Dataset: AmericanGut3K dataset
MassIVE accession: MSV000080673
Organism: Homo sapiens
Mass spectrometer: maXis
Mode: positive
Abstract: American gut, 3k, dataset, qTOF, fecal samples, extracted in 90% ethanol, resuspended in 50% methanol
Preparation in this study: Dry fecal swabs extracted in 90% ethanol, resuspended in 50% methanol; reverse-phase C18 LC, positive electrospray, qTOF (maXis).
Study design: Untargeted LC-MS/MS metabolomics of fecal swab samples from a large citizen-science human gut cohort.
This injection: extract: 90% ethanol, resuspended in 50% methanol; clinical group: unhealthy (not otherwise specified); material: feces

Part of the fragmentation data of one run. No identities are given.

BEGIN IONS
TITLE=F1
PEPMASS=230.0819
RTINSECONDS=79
75.061 12
126.015 15
139.018 15
151.086 11
167.018 10
170.915 10
175.063 17
185.025 100
185.081 13
186.033 19
211.070 16
216.084 10
230.081 36
END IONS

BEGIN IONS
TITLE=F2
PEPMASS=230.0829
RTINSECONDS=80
99.093 20
100.071 15
125.001 26
133.959 14
139.024 26
165.050 22
184.066 19
184.994 39
185.028 100
196.132 19
230.085 29
END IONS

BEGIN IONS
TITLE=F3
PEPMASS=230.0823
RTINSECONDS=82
111.044 16
123.012 18
125.007 79
138.997 17
167.074 20
181.949 16
185.024 100
186.029 11
187.019 11
210.940 20
213.087 11
221.048 19
224.074 28
230.082 28
END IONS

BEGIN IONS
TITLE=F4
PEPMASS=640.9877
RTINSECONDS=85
173.079 33
195.910 43
245.062 41
296.921 35
318.134 39
337.204 56
414.941 56
430.022 59
456.006 41
494.986 48
495.089 43
564.897 74
602.024 100
603.021 72
END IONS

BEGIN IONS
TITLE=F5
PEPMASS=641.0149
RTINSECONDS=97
241.138 54
265.943 51
274.929 41
288.931 44
314.930 61
358.953 51
389.964 100
401.011 71
422.808 66
479.979 44
549.002 49
561.998 56
602.038 66
626.261 54
END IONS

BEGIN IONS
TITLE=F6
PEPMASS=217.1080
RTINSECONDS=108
82.945 6
141.028 13
163.152 13
173.122 7
175.034 16
184.992 5
185.079 12
207.171 8
217.105 100
END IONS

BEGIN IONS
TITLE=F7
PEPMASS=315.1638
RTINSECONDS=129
118.070 43
165.128 32
171.150 56
175.098 100
199.125 31
201.127 32
209.022 33
241.029 43
250.109 45
263.144 37
269.200 37
293.994 32
313.070 39
313.172 49
END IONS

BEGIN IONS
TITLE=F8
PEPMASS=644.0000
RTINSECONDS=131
136.085 42
165.079 27
248.076 35
270.917 28
371.962 28
378.091 34
409.066 28
436.127 27
440.183 28
442.184 28
466.717 28
563.081 35
602.027 49
640.998 100
END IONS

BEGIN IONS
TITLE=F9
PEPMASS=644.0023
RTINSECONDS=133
223.096 11
234.981 9
254.034 11
303.026 10
348.158 9
449.201 14
487.124 12
538.608 9
542.138 9
567.129 10
603.025 11
610.170 13
641.003 42
644.009 100
END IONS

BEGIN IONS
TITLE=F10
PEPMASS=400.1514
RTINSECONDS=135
115.955 12
172.989 10
177.122 9
297.152 8
309.140 8
311.169 8
325.139 8
340.128 10
349.173 8
357.002 13
369.136 9
377.970 8
398.188 9
400.148 100
END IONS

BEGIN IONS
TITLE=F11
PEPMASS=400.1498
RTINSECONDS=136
115.962 8
141.999 8
170.949 7
198.083 10
212.081 8
226.088 7
252.115 7
282.122 13
296.151 8
301.048 8
340.121 8
341.140 20
363.050 9
400.149 100
END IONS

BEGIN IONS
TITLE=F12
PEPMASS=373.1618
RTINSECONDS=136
144.085 100
163.092 50
165.125 54
166.057 48
189.032 50
199.180 48
219.074 60
247.934 94
280.094 68
283.786 50
286.136 66
327.157 54
353.950 84
371.134 62
END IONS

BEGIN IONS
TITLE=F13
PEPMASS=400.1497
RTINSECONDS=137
115.961 11
178.090 6
183.082 9
225.087 11
226.094 7
264.115 6
297.128 6
297.151 11
340.135 8
341.122 12
358.145 6
377.005 12
398.166 6
400.147 100
END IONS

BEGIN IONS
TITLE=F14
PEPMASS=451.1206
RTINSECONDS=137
166.052 10
188.114 11
201.094 14
240.100 12
319.119 15
324.998 10
331.182 21
362.146 10
391.852 12
417.118 11
420.101 10
434.181 9
449.145 12
451.121 100
END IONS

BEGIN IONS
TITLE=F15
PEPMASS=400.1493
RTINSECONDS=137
207.956 7
212.080 10
213.086 10
220.126 8
270.926 8
297.151 14
341.136 25
347.989 8
356.997 23
364.960 8
366.989 16
377.003 20
377.993 9
400.149 100
END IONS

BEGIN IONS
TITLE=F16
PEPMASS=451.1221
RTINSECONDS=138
166.050 12
167.057 9
219.072 9
232.151 11
240.052 12
274.907 9
281.041 13
286.114 11
289.081 11
326.856 9
437.218 13
449.068 10
449.206 14
451.124 100
END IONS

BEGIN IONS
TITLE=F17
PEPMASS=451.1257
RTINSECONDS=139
169.034 10
195.080 22
200.866 13
223.072 20
243.120 9
254.114 9
274.016 11
284.088 10
302.170 10
322.145 19
349.091 10
353.246 11
421.041 11
451.121 100
END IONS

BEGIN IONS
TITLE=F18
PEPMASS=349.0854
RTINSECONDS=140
177.041 25
182.084 5
195.055 5
203.059 5
214.866 5
221.066 9
227.203 7
251.067 5
291.076 10
295.908 5
305.176 5
307.997 6
336.990 5
349.086 100
END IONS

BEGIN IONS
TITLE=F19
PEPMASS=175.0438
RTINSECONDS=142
98.897 3
113.035 2
117.041 2
126.045 8
133.033 8
134.021 2
135.050 3
142.039 4
145.016 2
146.042 20
151.026 3
155.046 26
156.048 2
175.044 100
END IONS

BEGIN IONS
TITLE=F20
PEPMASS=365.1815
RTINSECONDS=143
83.050 31
101.072 25
129.853 29
193.064 46
196.011 26
219.029 78
249.038 63
262.010 46
271.134 31
272.094 25
307.037 37
320.058 55
347.168 83
363.160 100
END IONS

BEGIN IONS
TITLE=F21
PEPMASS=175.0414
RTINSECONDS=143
90.052 2
91.022 2
107.019 4
113.036 3
120.028 2
126.041 3
133.034 9
136.051 3
146.041 31
147.045 2
155.047 18
156.050 2
161.049 4
175.044 100
END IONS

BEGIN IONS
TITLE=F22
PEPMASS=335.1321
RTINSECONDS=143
275.109 15
276.112 2
333.115 100
END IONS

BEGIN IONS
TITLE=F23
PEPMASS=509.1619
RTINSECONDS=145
146.083 10
156.072 9
239.086 9
241.147 10
303.192 10
313.140 12
322.156 11
406.139 9
429.174 21
434.193 9
452.320 9
484.111 9
507.183 17
509.167 100
END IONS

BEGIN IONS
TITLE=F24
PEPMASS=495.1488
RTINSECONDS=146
131.062 5
134.088 5
171.134 5
173.084 5
313.014 5
353.190 6
365.195 5
375.212 11
400.974 5
415.203 6
416.171 6
451.164 6
493.181 7
495.147 100
END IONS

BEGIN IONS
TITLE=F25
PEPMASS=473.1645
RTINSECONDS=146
126.059 13
141.053 9
145.086 9
223.076 9
241.112 9
262.043 9
271.110 11
287.027 10
320.088 8
352.953 10
393.209 100
394.211 39
418.154 15
421.227 15
END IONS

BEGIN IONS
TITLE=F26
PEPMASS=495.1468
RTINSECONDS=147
110.072 5
176.150 6
191.073 6
195.062 7
201.125 5
249.123 4
264.972 4
296.163 5
373.123 5
375.201 5
376.191 5
452.698 5
474.154 5
495.149 100
END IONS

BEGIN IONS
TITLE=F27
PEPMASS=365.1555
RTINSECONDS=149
145.017 3
182.083 5
187.113 2
257.034 2
275.119 3
287.929 2
303.268 2
305.160 4
306.163 3
322.213 2
349.117 2
359.012 2
363.160 100
365.156 83
END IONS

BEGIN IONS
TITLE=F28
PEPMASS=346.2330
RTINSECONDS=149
89.059 41
90.063 3
133.086 43
134.089 3
177.112 15
178.117 3
221.137 3
239.149 3
283.175 4
327.201 100
328.204 30
329.207 4
344.226 6
END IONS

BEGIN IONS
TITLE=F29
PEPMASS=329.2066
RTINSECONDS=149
89.059 98
90.063 10
133.086 100
134.089 17
135.090 3
177.111 34
178.113 4
195.122 4
221.137 7
222.144 4
239.151 8
283.176 5
327.201 81
329.207 3
END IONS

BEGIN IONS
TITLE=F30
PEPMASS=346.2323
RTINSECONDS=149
89.059 36
133.085 34
134.089 3
177.112 17
221.137 4
239.149 4
283.175 3
327.201 100
328.204 24
329.206 5
344.227 7
END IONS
